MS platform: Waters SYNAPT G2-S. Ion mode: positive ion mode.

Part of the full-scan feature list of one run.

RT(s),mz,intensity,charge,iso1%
289,125.096,6.1e2,-,-
289,238.076,5.9e2,-,-
289,222.111,5.6e2,-,-
289,103.009,3.9e2,-,-
289,413.265,3.8e2,-,-
289,328.125,3.5e2,-,-
290,301.074,3.9e2,-,-
291,233.081,4.8e2,-,-
292,267.156,1.7e3,1,20
292,324.061,1.5e3,-,-
292,149.060,1.3e3,-,-
292,305.083,3.8e2,-,-
293,237.148,5.1e2,-,-
293,345.041,3.7e2,-,-
294,267.134,5.1e2,-,-
294,325.054,4.6e2,-,-
295,289.107,4.1e2,-,-
295,309.130,4.1e2,-,-
296,323.058,6.1e3,-,-
296,339.053,1.6e3,-,-
296,475.119,8.0e2,1,27
296,233.117,6.6e2,-,-
296,325.059,4.7e2,-,-
296,213.022,4.7e2,-,-
296,102.014,4.5e2,-,-
296,159.957,4.1e2,-,-
296,137.060,3.6e2,-,-
297,417.155,3.8e3,1,22
297,299.090,7.5e2,-,-
297,228.160,4.0e2,-,-
299,473.230,1.2e3,1,23
299,433.128,4.1e2,-,-
300,164.107,1.4e3,-,-
300,232.094,1.3e3,-,-
300,182.118,5.0e2,-,-
300,340.056,4.2e2,-,-
300,376.977,4.0e2,-,-
301,150.092,1.3e3,-,-
301,463.181,1.2e3,1,31
301,153.054,6.9e2,-,-
301,210.114,3.6e2,-,-
302,251.162,2.2e3,1,17
302,411.161,1.1e3,-,-
302,194.117,8.1e2,-,-
302,130.065,4.7e2,-,-
302,191.106,4.3e2,-,-
303,200.128,4.0e3,1,13
303,440.248,2.6e3,1,19
303,445.203,2.1e3,1,19
303,295.102,1.3e3,-,-
303,367.021,1.0e3,-,-
303,125.096,6.3e2,-,-
303,298.106,5.3e2,-,-
303,259.082,4.6e2,-,-
304,252.122,6.9e2,-,-
304,461.175,5.0e2,-,-
304,222.111,4.7e2,-,-
304,295.150,4.6e2,-,-
304,303.159,3.9e2,-,-
304,230.117,3.8e2,-,-
305,421.037,1.4e3,1,18
305,209.117,1.2e3,-,-
305,315.193,4.6e2,-,-
306,237.149,1.3e3,-,-
306,267.156,1.3e3,-,-
306,191.143,6.7e2,-,-
307,277.141,7.9e2,-,-
307,219.138,7.0e2,-,-
308,225.110,4.6e3,-,-
308,396.238,3.1e3,-,-
308,241.075,2.3e3,-,-
309,123.044,2.6e3,-,-
309,301.107,1.2e3,-,-
309,107.049,1.0e3,-,-
311,133.065,9.0e2,-,-
311,563.125,7.8e2,-,-
312,240.159,2.9e3,-,-
312,443.193,8.9e2,-,-
312,244.105,7.2e2,-,-
313,447.128,7.5e3,1,25
315,243.101,3.3e3,-,-
315,361.005,2.6e3,-,-
316,285.075,6.3e3,-,-
317,265.083,1.0e3,-,-
321,211.169,4.3e3,-,-
322,344.151,2.9e3,-,-
322,241.074,2.8e3,-,-
322,219.138,9.4e2,-,-
323,225.110,4.0e3,-,-
323,301.107,1.4e3,-,-
330,293.041,7.8e2,-,-
331,727.358,1.8e3,-,-
332,344.152,8.1e3,1,17
332,372.167,1.6e3,-,-
334,235.133,2.8e3,-,-
334,279.157,1.3e3,-,-
335,193.120,1.7e3,-,-
336,351.016,5.1e3,1,23
336,265.141,2.6e3,-,-
337,177.164,4.9e3,-,-
